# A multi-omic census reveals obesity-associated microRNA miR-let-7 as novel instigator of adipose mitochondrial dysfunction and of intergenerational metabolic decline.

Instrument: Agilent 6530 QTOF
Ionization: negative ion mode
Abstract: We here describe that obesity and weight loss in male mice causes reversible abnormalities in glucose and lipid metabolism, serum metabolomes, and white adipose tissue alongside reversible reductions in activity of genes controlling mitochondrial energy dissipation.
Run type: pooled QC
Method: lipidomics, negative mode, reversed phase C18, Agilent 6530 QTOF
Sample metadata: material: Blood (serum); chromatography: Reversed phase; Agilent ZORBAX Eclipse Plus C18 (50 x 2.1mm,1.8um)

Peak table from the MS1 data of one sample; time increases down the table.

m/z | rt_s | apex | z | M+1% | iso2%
373.011 | 240 | 1.8e3 | - | - | -
709.019 | 241 | 2.0e3 | - | - | -
815.549 | 241 | 1.2e3 | 1 | 57 | -
403.003 | 241 | 1.2e3 | - | - | -
388.028 | 241 | 1.4e3 | - | - | -
217.122 | 242 | 1.6e3 | - | - | -
269.086 | 242 | 1.1e3 | - | - | -
740.522 | 243 | 2.2e3 | - | - | -
655.420 | 243 | 2.1e3 | - | - | -
763.560 | 243 | 2.0e3 | - | - | -
761.554 | 243 | 1.9e3 | - | - | -
626.481 | 243 | 1.9e3 | 1 | 50 | -
422.137 | 243 | 2.1e3 | - | - | -
401.127 | 243 | 1.5e3 | - | - | -
762.546 | 243 | 1.4e3 | - | - | -
666.469 | 244 | 3.3e3 | 1 | 40 | -
253.030 | 244 | 1.3e3 | - | - | -
741.524 | 244 | 1.2e3 | - | - | -
379.280 | 245 | 1.1e3 | - | - | -
1081.698 | 245 | 2.5e3 | 1 | 66 | 31
997.522 | 245 | 1.5e3 | 1 | 56 | -
789.524 | 245 | 1.5e3 | - | - | -
195.082 | 245 | 1.4e3 | - | - | -
719.489 | 245 | 1.3e3 | - | - | -
1079.527 | 245 | 1.2e3 | 1 | 56 | -
146.972 | 245 | 1.1e3 | - | - | -
397.224 | 246 | 1.7e3 | 1 | 43 | -
223.138 | 246 | 1.3e3 | - | - | -
130.943 | 246 | 2.0e3 | - | - | -
181.069 | 246 | 1.8e3 | - | - | -
403.120 | 246 | 1.2e3 | - | - | -
423.326 | 247 | 2.8e3 | - | - | -
335.293 | 247 | 2.3e3 | 1 | 30 | -
375.179 | 247 | 1.3e3 | - | - | -
686.518 | 247 | 2.8e3 | 1 | 46 | 21
291.197 | 247 | 2.5e3 | - | - | -
788.522 | 247 | 2.2e3 | - | - | -
269.093 | 247 | 1.2e3 | - | - | -
746.504 | 247 | 1.2e3 | - | - | -
1103.526 | 248 | 2.6e3 | 1 | 52 | -
